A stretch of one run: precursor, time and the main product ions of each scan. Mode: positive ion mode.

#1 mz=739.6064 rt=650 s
86.0749; 6 | 117.9623; 5 | 124.9995; 7 | 184.0745; 88 | 185.0817; 5
342.1620; 6 | 381.2990; 100 | 382.2279; 6 | 382.3024; 42 | 420.7790; 6
456.1819; 5 | 502.3334; 9 | 558.2067; 8 | 737.3763; 6

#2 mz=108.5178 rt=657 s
88.0048; 34 | 89.0033; 23 | 97.0104; 100 | 98.0123; 81 | 100.0184; 25
106.0159; 46

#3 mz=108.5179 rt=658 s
77.0006; 10 | 78.9986; 12 | 79.9397; 11 | 87.0035; 3 | 96.0210; 10
97.0111; 26 | 98.0134; 40 | 101.1280; 5 | 106.0155; 100

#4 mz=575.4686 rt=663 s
99.0436; 34 | 109.0986; 42 | 119.0893; 41 | 147.1178; 63 | 165.1264; 31
184.0740; 51 | 279.2300; 39 | 280.2338; 31 | 436.3577; 41 | 459.3492; 38
463.3800; 28 | 557.4527; 80 | 573.4398; 32 | 575.4642; 100

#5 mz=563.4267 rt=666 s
104.1072; 19 | 264.2694; 15 | 279.1242; 10 | 283.1862; 17 | 290.7061; 13
307.9208; 11 | 339.2436; 17 | 340.2550; 13 | 346.7478; 12 | 435.2455; 12
519.3152; 13 | 521.3043; 12 | 561.4072; 20 | 563.4283; 100

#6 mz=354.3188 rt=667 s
85.1071; 20 | 97.0449; 14 | 105.0719; 13 | 131.0904; 13 | 183.0054; 14
207.0197; 13 | 280.0943; 16 | 291.0769; 13 | 313.2453; 15 | 313.2908; 61
314.2982; 13 | 331.3065; 100 | 332.3015; 27 | 349.3132; 15

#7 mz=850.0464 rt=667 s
184.0742; 52 | 228.9242; 5 | 236.9616; 8 | 243.9405; 5 | 245.9356; 8
247.9323; 6 | 339.9297; 5 | 411.9378; 4 | 471.9630; 4 | 675.9809; 9
808.0004; 100 | 809.0096; 23 | 810.0036; 5 | 850.0546; 13

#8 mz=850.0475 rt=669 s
184.0735; 27 | 256.9727; 4 | 299.9247; 6 | 319.9276; 5 | 431.9443; 4
519.8152; 4 | 563.9775; 4 | 655.9590; 4 | 675.9814; 6 | 807.9263; 5
807.9996; 100 | 808.9882; 11 | 809.0176; 10 | 850.0391; 15

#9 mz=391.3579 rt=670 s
93.0689; 14 | 109.1063; 33 | 123.0817; 18 | 130.0963; 14 | 184.0705; 34
185.0452; 16 | 213.0652; 14 | 236.2459; 14 | 240.0392; 14 | 262.2503; 22
340.7989; 21 | 372.7539; 17 | 389.2423; 27 | 391.3617; 100

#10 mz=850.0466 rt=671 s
123.0461; 3 | 184.0730; 37 | 201.9412; 3 | 227.9273; 5 | 281.1451; 3
317.9411; 4 | 370.9740; 3 | 431.9386; 5 | 675.9705; 3 | 676.9819; 3
807.9998; 100 | 809.0008; 25 | 810.0242; 3 | 850.0502; 11

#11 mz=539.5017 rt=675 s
124.0925; 24 | 137.0984; 33 | 159.1189; 20 | 184.0738; 28 | 223.1786; 22
237.1824; 21 | 279.2358; 32 | 281.2928; 44 | 282.2780; 100 | 393.1144; 23
410.2893; 20 | 517.3309; 39 | 537.3329; 51 | 537.5446; 35

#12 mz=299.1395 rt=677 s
97.1026; 13 | 123.0839; 16 | 125.0937; 11 | 169.0795; 11 | 170.0994; 10
195.0887; 14 | 196.1109; 15 | 211.1234; 26 | 212.1303; 11 | 225.0862; 12
233.9069; 15 | 239.1239; 11 | 279.2314; 16 | 299.1435; 100

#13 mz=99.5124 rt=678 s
76.9328; 4 | 79.9955; 9 | 83.9969; 6 | 84.9484; 2 | 88.0038; 83
89.0019; 14 | 92.9990; 5 | 94.9449; 5 | 97.0100; 100 | 97.0619; 4
98.0064; 43

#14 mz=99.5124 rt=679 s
75.0752; 2 | 76.9313; 1 | 79.0001; 14 | 80.0019; 2 | 83.9967; 4
88.0047; 52 | 89.0029; 13 | 90.9478; 1 | 92.9475; 1 | 97.0096; 100
97.0644; 1 | 97.1254; 2 | 98.0080; 28

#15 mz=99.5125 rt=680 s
76.9335; 1 | 78.9988; 12 | 79.9968; 1 | 83.9981; 6 | 84.9967; 2
88.0049; 67 | 89.0022; 15 | 92.9484; 1 | 93.0032; 3 | 97.0101; 100
98.0071; 26

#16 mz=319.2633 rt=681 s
81.0720; 13 | 83.0855; 11 | 93.0697; 21 | 115.0764; 11 | 135.1159; 17
145.0993; 12 | 146.1043; 15 | 161.1345; 17 | 189.0039; 14 | 203.1686; 14
235.1707; 16 | 237.1876; 11 | 287.2385; 24 | 319.2674; 100

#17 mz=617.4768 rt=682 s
138.0541; 6 | 168.0690; 7 | 181.0276; 5 | 212.9100; 5 | 264.2689; 18
290.9243; 5 | 337.2293; 6 | 339.2516; 11 | 393.9678; 7 | 540.0097; 11
558.0140; 5 | 615.3624; 6 | 615.4662; 60 | 617.4798; 100

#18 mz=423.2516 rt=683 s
156.9810; 23 | 158.9945; 24 | 174.9874; 23 | 185.0078; 24 | 199.0297; 20
341.2020; 31 | 359.2118; 100 | 361.2097; 33 | 377.2216; 91 | 378.2256; 25
395.2321; 85 | 396.2336; 25 | 397.2367; 20 | 400.2338; 32

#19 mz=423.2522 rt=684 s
145.0154; 26 | 170.9949; 21 | 174.9877; 20 | 177.0027; 30 | 184.9854; 21
185.0124; 22 | 189.0065; 67 | 359.2116; 39 | 377.2188; 90 | 378.2263; 37
379.2169; 24 | 395.2302; 100 | 397.2285; 38 | 400.2350; 20

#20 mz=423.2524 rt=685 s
170.9975; 15 | 174.9913; 15 | 184.9852; 12 | 189.0092; 14 | 191.0178; 12
359.2057; 22 | 361.2038; 17 | 377.2212; 40 | 379.2188; 15 | 395.2318; 100
396.2280; 16 | 397.2332; 49 | 399.1816; 13 | 400.2383; 25

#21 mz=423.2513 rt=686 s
158.9947; 21 | 174.9937; 33 | 189.0060; 49 | 199.0235; 20 | 203.0206; 19
341.1935; 18 | 359.2070; 76 | 360.2128; 16 | 361.1964; 15 | 377.2172; 50
379.2109; 19 | 395.2292; 100 | 397.2281; 40 | 400.2346; 16

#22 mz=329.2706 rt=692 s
82.0646; 13 | 83.0849; 9 | 109.0655; 9 | 115.9626; 10 | 124.9997; 11
172.9929; 10 | 184.0707; 100 | 201.1682; 13 | 236.2397; 22 | 247.8744; 10
256.2698; 16 | 263.8919; 20 | 264.2729; 10 | 265.2759; 16

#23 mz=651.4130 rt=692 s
184.0744; 33 | 184.9861; 17 | 185.0100; 21 | 189.0010; 26 | 255.0916; 18
351.1806; 17 | 355.0720; 20 | 371.1750; 32 | 373.1744; 18 | 391.1974; 48
394.2000; 18 | 633.3907; 13 | 648.4123; 21 | 651.4155; 100

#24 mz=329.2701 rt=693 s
77.0038; 20 | 82.0639; 20 | 101.0377; 10 | 124.9963; 11 | 184.0725; 100
217.8610; 12 | 236.2393; 33 | 256.2571; 11 | 263.8911; 33 | 264.2672; 47
265.2822; 13 | 280.1863; 12 | 290.0764; 12 | 290.1911; 20

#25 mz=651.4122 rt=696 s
167.0368; 27 | 189.0051; 16 | 190.9998; 34 | 199.0293; 30 | 225.0603; 21
231.0508; 18 | 331.1222; 18 | 371.1750; 100 | 372.1677; 40 | 373.1670; 39
391.2120; 18 | 397.1342; 17 | 649.4206; 28 | 651.4058; 98

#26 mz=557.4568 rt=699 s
83.0892; 16 | 93.0708; 12 | 117.0686; 14 | 123.0409; 13 | 133.0998; 13
137.1001; 12 | 159.1186; 24 | 184.0706; 13 | 187.1476; 13 | 257.2235; 14
281.1100; 16 | 307.2643; 12 | 540.4595; 16 | 557.4556; 100

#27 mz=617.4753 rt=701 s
184.0732; 4 | 232.9256; 4 | 245.9356; 3 | 248.9842; 3 | 289.9529; 3
331.9514; 4 | 337.2334; 19 | 338.2399; 9 | 339.2487; 13 | 340.2560; 4
540.0110; 11 | 614.4470; 5 | 615.4575; 7 | 617.4709; 100

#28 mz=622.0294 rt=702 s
245.9337; 8 | 309.9568; 4 | 323.1528; 4 | 338.2328; 5 | 341.2565; 4
455.9917; 4 | 475.9926; 5 | 477.9810; 4 | 540.0101; 9 | 558.0081; 4
618.4800; 23 | 619.4879; 12 | 620.5004; 11 | 622.0286; 100

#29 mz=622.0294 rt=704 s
171.0906; 5 | 250.9095; 6 | 287.9456; 6 | 288.9253; 5 | 289.9434; 7
290.9276; 7 | 331.9458; 5 | 339.2528; 12 | 393.9803; 7 | 540.0001; 17
618.4836; 21 | 619.4878; 61 | 620.4936; 37 | 622.0296; 100

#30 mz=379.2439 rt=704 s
86.0969; 11 | 124.9994; 10 | 184.0728; 100 | 185.0806; 6 | 248.0976; 5
251.1241; 19 | 252.1214; 7 | 270.1378; 5 | 318.1690; 12 | 338.3457; 6
370.2341; 27 | 370.7278; 5 | 371.2339; 9 | 379.2443; 24

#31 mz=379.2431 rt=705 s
86.0967; 12 | 102.0901; 5 | 124.9993; 9 | 184.0040; 4 | 184.0734; 100
251.1240; 14 | 260.2410; 6 | 264.2638; 5 | 273.9955; 5 | 276.1299; 5
318.1747; 8 | 370.2390; 15 | 371.2387; 17 | 379.2413; 17

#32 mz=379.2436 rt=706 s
85.1012; 3 | 86.0964; 6 | 124.9996; 15 | 184.0738; 100 | 185.0736; 4
192.1748; 4 | 251.1229; 11 | 252.1247; 5 | 260.2410; 3 | 318.1768; 6
370.2387; 28 | 370.7433; 7 | 371.2350; 9 | 379.2424; 20

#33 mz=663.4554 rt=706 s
184.0724; 54 | 327.0770; 64 | 328.0847; 27 | 383.1396; 48 | 384.1567; 13
439.2057; 79 | 440.2072; 23 | 495.2639; 93 | 496.2769; 21 | 551.3364; 44
552.3424; 22 | 607.3897; 84 | 661.4451; 15 | 663.4544; 100

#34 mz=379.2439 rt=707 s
86.0956; 5 | 184.0744; 100 | 185.0759; 8 | 251.1247; 17 | 252.1241; 5
260.2349; 4 | 318.1716; 11 | 320.1685; 4 | 369.2357; 4 | 370.2387; 21
370.7374; 10 | 371.2386; 10 | 371.7339; 5 | 379.2414; 26

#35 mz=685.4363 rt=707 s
153.1401; 3 | 184.0730; 11 | 185.1191; 3 | 225.0402; 5 | 281.1350; 3
313.1183; 4 | 420.0204; 3 | 509.3225; 3 | 633.5602; 3 | 647.3655; 4
652.4003; 3 | 669.9006; 3 | 683.4725; 4 | 685.4369; 100

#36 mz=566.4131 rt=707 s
83.0500; 24 | 119.0871; 25 | 121.1023; 25 | 128.0610; 21 | 157.1028; 29
170.1011; 21 | 180.0925; 26 | 183.1194; 30 | 197.0957; 33 | 197.1341; 44
209.1326; 29 | 476.3742; 28 | 564.3936; 30 | 566.4168; 100

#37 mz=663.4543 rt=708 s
184.0720; 29 | 251.0439; 14 | 327.0803; 41 | 383.1467; 54 | 384.1364; 29
439.2028; 60 | 440.1963; 38 | 495.2687; 100 | 496.2655; 38 | 551.3318; 39
607.3906; 44 | 608.4051; 28 | 661.5447; 11 | 663.4592; 98

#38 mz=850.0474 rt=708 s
124.9990; 6 | 138.0663; 4 | 184.0730; 100 | 197.0772; 5 | 228.9174; 4
245.9320; 5 | 248.9147; 7 | 284.0043; 4 | 314.1649; 4 | 675.9735; 11
808.0025; 93 | 809.0100; 15 | 830.5671; 6 | 850.0432; 25

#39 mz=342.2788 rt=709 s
103.0375; 9 | 109.0992; 8 | 123.0401; 15 | 139.0760; 7 | 173.8295; 9
184.0739; 100 | 185.0796; 8 | 237.2208; 8 | 256.2668; 16 | 262.0787; 8
262.2538; 75 | 263.2652; 11 | 264.2735; 10 | 305.3215; 7

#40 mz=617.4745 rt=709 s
125.0007; 6 | 184.0744; 7 | 209.1315; 4 | 247.9331; 6 | 275.0039; 4
293.1916; 5 | 329.9584; 4 | 337.2376; 11 | 338.2397; 4 | 339.2574; 11
477.9964; 4 | 539.9929; 7 | 615.4609; 9 | 617.4775; 100

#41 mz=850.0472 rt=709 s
125.0009; 5 | 184.0744; 77 | 185.0768; 5 | 212.9185; 5 | 245.9360; 9
246.9238; 9 | 283.1132; 6 | 299.9308; 7 | 563.9716; 7 | 675.9769; 13
807.9951; 100 | 808.9971; 26 | 832.5873; 7 | 850.0489; 13

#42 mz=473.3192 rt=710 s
95.0884; 3 | 123.0407; 4 | 173.0372; 3 | 230.9399; 3 | 249.0671; 74
250.0710; 11 | 305.1317; 51 | 306.1310; 20 | 361.1924; 100 | 362.1977; 25
417.2561; 72 | 418.2601; 18 | 471.3560; 4 | 473.3156; 71

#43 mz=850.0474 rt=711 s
184.0722; 49 | 212.9172; 4 | 227.9240; 3 | 245.9394; 5 | 264.2723; 3
299.9259; 6 | 319.9388; 4 | 521.7120; 3 | 543.9590; 3 | 563.9626; 3
675.9927; 11 | 808.0015; 100 | 808.9973; 9 | 850.0541; 9

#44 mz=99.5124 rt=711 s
78.9990; 20 | 79.9969; 10 | 83.9963; 5 | 88.0046; 86 | 89.0021; 17
94.9504; 5 | 97.0108; 100 | 98.0064; 27

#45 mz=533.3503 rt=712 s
249.0676; 47 | 250.0715; 13 | 282.2787; 7 | 305.1304; 48 | 306.1350; 16
361.1936; 76 | 362.1957; 29 | 417.2531; 57 | 418.2567; 18 | 473.3195; 100
474.3218; 31 | 475.3268; 7 | 495.3048; 47 | 496.3090; 9

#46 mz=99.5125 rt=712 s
76.9320; 7 | 78.9986; 22 | 79.0203; 9 | 79.9966; 20 | 88.0040; 100
89.0054; 20 | 97.0091; 96 | 97.1296; 6 | 98.0065; 61

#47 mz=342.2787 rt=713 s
124.9979; 15 | 148.0886; 9 | 149.0674; 13 | 165.1336; 10 | 170.9911; 9
184.0737; 100 | 239.2378; 10 | 255.1160; 10 | 256.2688; 24 | 262.2541; 85
263.2618; 27 | 279.9265; 10 | 299.1366; 9 | 340.3534; 28

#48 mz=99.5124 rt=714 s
78.9981; 19 | 79.9958; 4 | 83.9971; 11 | 84.9458; 3 | 88.0050; 94
89.0000; 14 | 97.0100; 100 | 98.0048; 18

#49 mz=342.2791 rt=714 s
85.0998; 11 | 88.0732; 9 | 110.0951; 10 | 116.9842; 10 | 123.0416; 10
164.9879; 16 | 184.0722; 50 | 239.1994; 11 | 256.1303; 14 | 262.2528; 100
282.2546; 10 | 284.2961; 13 | 326.1513; 11 | 340.3621; 61

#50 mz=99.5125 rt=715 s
74.9984; 5 | 78.9982; 10 | 83.9949; 7 | 88.0041; 70 | 88.1160; 3
88.9845; 4 | 89.0034; 15 | 97.0098; 100 | 98.0064; 10

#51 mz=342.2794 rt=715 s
83.0861; 8 | 109.1027; 6 | 125.0011; 15 | 184.0742; 55 | 185.0784; 13
213.2059; 7 | 257.2724; 11 | 262.2580; 9 | 281.1195; 9 | 284.2946; 24
325.2536; 6 | 340.2500; 6 | 340.3600; 100 | 340.4059; 10

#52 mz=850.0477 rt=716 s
125.0002; 9 | 184.0731; 62 | 227.9280; 6 | 236.9593; 4 | 245.9408; 5
247.0060; 5 | 248.9221; 5 | 543.9566; 3 | 563.9626; 4 | 655.9684; 9
675.9704; 9 | 807.9975; 100 | 809.0058; 16 | 850.0476; 16

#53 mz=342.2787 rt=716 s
83.0686; 6 | 83.0870; 6 | 85.1031; 9 | 125.0014; 5 | 137.0521; 6
184.0705; 22 | 197.0827; 7 | 251.1190; 6 | 262.2567; 19 | 263.2838; 6
284.3008; 50 | 340.0600; 8 | 340.3195; 5 | 340.3587; 100

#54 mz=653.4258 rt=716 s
158.9943; 9 | 173.0112; 10 | 184.0697; 9 | 185.0089; 9 | 215.0605; 9
262.0308; 12 | 371.1701; 14 | 373.1908; 19 | 374.1877; 8 | 389.1876; 14
391.1985; 100 | 392.1973; 31 | 393.1948; 21 | 651.4151; 12

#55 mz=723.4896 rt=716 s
184.0733; 54 | 327.0771; 33 | 383.1426; 33 | 439.2020; 45 | 495.2689; 68
496.2695; 16 | 551.3265; 35 | 552.3306; 13 | 607.3904; 19 | 663.4568; 87
664.4601; 30 | 665.4661; 13 | 685.4379; 100 | 686.4415; 27

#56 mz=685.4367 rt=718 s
124.9987; 2 | 150.0469; 1 | 167.0564; 1 | 184.0749; 6 | 185.0741; 1
223.0799; 1 | 261.1382; 1 | 299.2599; 1 | 336.1575; 1 | 391.1985; 1
546.7457; 1 | 651.4229; 1 | 653.4390; 1 | 685.4369; 100

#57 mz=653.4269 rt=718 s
184.0724; 12 | 189.0076; 20 | 201.0424; 11 | 213.0415; 10 | 262.0343; 12
371.1754; 23 | 373.1728; 11 | 375.1805; 10 | 389.1769; 20 | 391.2008; 100
392.2073; 22 | 393.1954; 28 | 394.2043; 11 | 651.4186; 10

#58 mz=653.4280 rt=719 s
170.9954; 9 | 173.0081; 7 | 189.0030; 8 | 199.0007; 8 | 371.1712; 25
373.1818; 18 | 374.1855; 7 | 375.1780; 7 | 389.1856; 13 | 391.1996; 100
392.2006; 14 | 393.1916; 50 | 394.1983; 15 | 395.1988; 7

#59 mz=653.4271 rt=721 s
158.9965; 10 | 189.0033; 14 | 199.0613; 13 | 262.0331; 12 | 337.1679; 10
371.1717; 27 | 373.1869; 24 | 389.1861; 12 | 390.1899; 14 | 391.1973; 93
392.2036; 37 | 393.1974; 67 | 394.1909; 10 | 653.4294; 100

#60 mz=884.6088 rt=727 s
91.0534; 7 | 184.0730; 8 | 283.0213; 6 | 283.9971; 6 | 305.9777; 18
341.3070; 8 | 603.5355; 5 | 627.5292; 26 | 628.5386; 8 | 629.5466; 6
722.5551; 9 | 723.5615; 6 | 882.4871; 19 | 884.6021; 100

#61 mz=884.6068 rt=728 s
104.1088; 13 | 109.1033; 11 | 123.1177; 9 | 165.9568; 9 | 184.0750; 26
284.0002; 19 | 305.9836; 70 | 306.9843; 16 | 410.9167; 10 | 627.5402; 44
628.5308; 20 | 722.5638; 17 | 882.4979; 36 | 884.6042; 100

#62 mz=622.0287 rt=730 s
119.0867; 12 | 225.9286; 4 | 228.9110; 3 | 243.9399; 4 | 245.9412; 3
287.9494; 3 | 339.2524; 3 | 351.9693; 3 | 475.9966; 3 | 540.0102; 9
619.3895; 3 | 619.4910; 23 | 620.4939; 15 | 622.0289; 100

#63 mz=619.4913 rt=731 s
119.0865; 13 | 212.9213; 7 | 246.9238; 8 | 289.9392; 9 | 309.9520; 12
331.9491; 12 | 337.2335; 11 | 339.2209; 9 | 339.2527; 55 | 340.1522; 7
393.9742; 10 | 540.0055; 15 | 617.4835; 20 | 619.4955; 100

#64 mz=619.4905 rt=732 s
186.9645; 24 | 227.9234; 38 | 228.9103; 28 | 269.9387; 29 | 289.9461; 26
309.9498; 25 | 339.2522; 59 | 413.9726; 27 | 455.9824; 24 | 475.9932; 41
540.0067; 40 | 558.0107; 24 | 617.4730; 24 | 619.4862; 100

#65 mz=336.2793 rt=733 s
81.0690; 66 | 121.1045; 29 | 123.0813; 34 | 136.9925; 30 | 153.9920; 53
162.9053; 30 | 184.0717; 100 | 214.0954; 34 | 250.2487; 79 | 251.2563; 53
275.1707; 29 | 313.8652; 38 | 329.2738; 29 | 333.0556; 27

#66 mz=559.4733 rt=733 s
107.0822; 17 | 133.0982; 21 | 144.0912; 15 | 183.2114; 16 | 187.1557; 17
419.4225; 27 | 449.3860; 15 | 461.3672; 22 | 542.4694; 19 | 543.4763; 17
545.4959; 15 | 557.3038; 21 | 557.4676; 22 | 559.4772; 100

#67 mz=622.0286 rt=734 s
185.9494; 3 | 229.9202; 3 | 246.9202; 3 | 269.9338; 3 | 274.9381; 2
331.9534; 4 | 339.2514; 6 | 351.9588; 3 | 477.9893; 3 | 540.0051; 9
559.0241; 3 | 619.4944; 13 | 620.5021; 8 | 622.0284; 100

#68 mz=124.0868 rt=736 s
83.0604; 6 | 107.0610; 6 | 115.9608; 8 | 116.9696; 7 | 121.9573; 5
124.0852; 100

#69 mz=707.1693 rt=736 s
184.0733; 63 | 185.0781; 8 | 223.0641; 8 | 356.0654; 5 | 372.1083; 12
373.0953; 7 | 374.1047; 6 | 439.2065; 6 | 495.2702; 6 | 551.3168; 6
663.4539; 10 | 664.4518; 11 | 703.5603; 18 | 707.1700; 100

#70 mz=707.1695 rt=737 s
125.0020; 10 | 184.0731; 100 | 185.0762; 10 | 285.0105; 12 | 355.0694; 9
383.1426; 15 | 439.2135; 9 | 447.1200; 9 | 495.2704; 20 | 551.3278; 13
663.4597; 28 | 703.5727; 19 | 704.5776; 15 | 707.1642; 93

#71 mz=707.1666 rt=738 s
124.9978; 14 | 184.0735; 100 | 185.0812; 16 | 186.0813; 7 | 267.9998; 11
439.2079; 15 | 495.2688; 11 | 551.3251; 11 | 607.3810; 13 | 607.4120; 10
663.4529; 9 | 703.5677; 15 | 705.3243; 9 | 707.1608; 32

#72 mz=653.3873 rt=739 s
99.0456; 7 | 184.0702; 13 | 189.0052; 7 | 230.0558; 6 | 274.9846; 7
337.1822; 11 | 353.1483; 7 | 389.1812; 16 | 391.2004; 24 | 392.1978; 9
393.2006; 7 | 477.9149; 8 | 611.4189; 7 | 653.3880; 100

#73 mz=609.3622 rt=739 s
119.0887; 5 | 175.1185; 5 | 195.1125; 6 | 217.0323; 6 | 220.1533; 6
266.8388; 6 | 269.9315; 7 | 277.2166; 5 | 327.9813; 6 | 364.7975; 7
517.3548; 7 | 543.3082; 7 | 606.3858; 8 | 609.3557; 100

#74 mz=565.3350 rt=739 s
143.0929; 6 | 147.1119; 6 | 279.1213; 7 | 282.2772; 10 | 283.2804; 11
310.3166; 9 | 453.2014; 6 | 487.3044; 6 | 498.4185; 7 | 529.5026; 7
545.4944; 12 | 546.4888; 9 | 562.4771; 7 | 565.3350; 100

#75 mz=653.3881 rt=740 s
101.0626; 7 | 123.1181; 5 | 140.9913; 9 | 143.0311; 7 | 207.1692; 6
228.0954; 7 | 239.0227; 6 | 287.1107; 7 | 326.1566; 6 | 391.2047; 32
394.1962; 6 | 621.4561; 6 | 651.4100; 9 | 653.3915; 100

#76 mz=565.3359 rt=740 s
133.0988; 10 | 168.0999; 8 | 213.1677; 8 | 282.2988; 8 | 309.3253; 8
310.3063; 16 | 330.9486; 8 | 510.4755; 7 | 515.8013; 7 | 527.4980; 7
545.4987; 8 | 546.5062; 9 | 563.3030; 8 | 565.3429; 100

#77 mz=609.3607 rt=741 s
104.1111; 4 | 133.1111; 3 | 141.0547; 4 | 158.9951; 5 | 179.0266; 4
224.0104; 4 | 244.9939; 3 | 316.1432; 3 | 324.2231; 4 | 327.1257; 4
346.8044; 3 | 441.2996; 4 | 483.9330; 4 | 609.3621; 100

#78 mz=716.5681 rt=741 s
125.0001; 11 | 184.0729; 100 | 185.0795; 7 | 252.2716; 8 | 253.2740; 6
264.2688; 57 | 265.2751; 10 | 282.2839; 8 | 518.4922; 12 | 519.4966; 8
536.5005; 15 | 537.5111; 14 | 698.5580; 23 | 699.5671; 14

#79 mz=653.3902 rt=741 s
189.0058; 8 | 217.0718; 5 | 217.1310; 5 | 265.0636; 5 | 269.1469; 5
309.0623; 5 | 371.1660; 9 | 382.1868; 5 | 391.1892; 18 | 440.2014; 5
561.5207; 5 | 650.6548; 5 | 651.4544; 5 | 653.3874; 100

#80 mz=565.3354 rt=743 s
97.0969; 7 | 128.0669; 7 | 133.0990; 7 | 159.1171; 12 | 282.2778; 11
283.2818; 9 | 310.3116; 10 | 349.1680; 7 | 460.3670; 8 | 544.4709; 8
545.4936; 16 | 546.4973; 7 | 562.4902; 12 | 565.3397; 100

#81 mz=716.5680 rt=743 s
124.9986; 7 | 184.0737; 100 | 185.0790; 6 | 199.1275; 3 | 252.2678; 4
264.2690; 25 | 265.2725; 5 | 282.2845; 5 | 518.4889; 6 | 536.5100; 5
537.5165; 4 | 538.5227; 6 | 698.5593; 7 | 699.5628; 4

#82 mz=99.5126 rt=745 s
78.9984; 12 | 88.0050; 67 | 89.0021; 25 | 91.0051; 5 | 92.9956; 7
96.9599; 7 | 97.0089; 100 | 98.0071; 61

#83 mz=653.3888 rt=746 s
139.0711; 6 | 187.0114; 6 | 208.1055; 6 | 282.2837; 6 | 283.0739; 6
306.2766; 8 | 373.1896; 7 | 389.2026; 6 | 391.1969; 28 | 407.3060; 7
619.3989; 7 | 651.4000; 13 | 651.4605; 6 | 653.3864; 100

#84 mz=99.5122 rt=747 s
78.9988; 32 | 79.9958; 12 | 83.0844; 8 | 88.0047; 100 | 89.0030; 70
89.1159; 10 | 93.9965; 5 | 97.0114; 78 | 97.9553; 7 | 98.0057; 40

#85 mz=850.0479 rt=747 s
124.9980; 4 | 184.0750; 34 | 228.9114; 3 | 245.9357; 7 | 248.9183; 5
297.9390; 4 | 299.9273; 9 | 317.9362; 7 | 504.3338; 4 | 675.9807; 11
807.8321; 3 | 808.0005; 100 | 809.0017; 16 | 850.0385; 16

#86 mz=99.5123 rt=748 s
78.9986; 16 | 79.9954; 8 | 83.9968; 12 | 88.0042; 57 | 89.0015; 19
97.0107; 100 | 98.0046; 11

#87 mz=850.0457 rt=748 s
124.9989; 5 | 184.0727; 45 | 212.9145; 4 | 245.9348; 4 | 248.9177; 4
299.9275; 3 | 319.9391; 5 | 543.9611; 5 | 675.9792; 8 | 808.0007; 100
809.0039; 17 | 810.0005; 5 | 832.5853; 4 | 850.0544; 8

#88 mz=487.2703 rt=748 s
203.1496; 13 | 204.1509; 7 | 219.1712; 25 | 220.1796; 11 | 240.1468; 8
280.0572; 8 | 322.0850; 8 | 338.1178; 11 | 354.1358; 8 | 479.7543; 16
480.2651; 18 | 480.7493; 14 | 481.7539; 8 | 487.2672; 100

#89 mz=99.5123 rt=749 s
79.0016; 34 | 79.9952; 16 | 83.9977; 12 | 84.9957; 7 | 87.9776; 9
88.0048; 55 | 89.0022; 25 | 93.0035; 7 | 93.0562; 7 | 95.0124; 5
97.0099; 100 | 97.0721; 8 | 97.9541; 13 | 98.0068; 31

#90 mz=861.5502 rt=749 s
149.0590; 22 | 163.1115; 51 | 184.0745; 100 | 283.9973; 50 | 415.1736; 63
416.1741; 19 | 471.2348; 75 | 527.3011; 99 | 603.5352; 57 | 604.5438; 20
637.2950; 38 | 694.3699; 27 | 731.4249; 21 | 858.6035; 28

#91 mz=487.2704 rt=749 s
164.1149; 17 | 184.0717; 30 | 190.8967; 18 | 203.1454; 50 | 219.1738; 60
220.1732; 29 | 221.1843; 18 | 302.0880; 19 | 404.8376; 22 | 454.2590; 17
480.2704; 25 | 485.2354; 38 | 485.3405; 48 | 487.2702; 100

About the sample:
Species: Homo sapiens
Instrument: maXis 4G
Preparation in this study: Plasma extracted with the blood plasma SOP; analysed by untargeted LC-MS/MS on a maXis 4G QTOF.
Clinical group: healthy
Material: blood plasma
Data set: Nobel twin study blood plasma
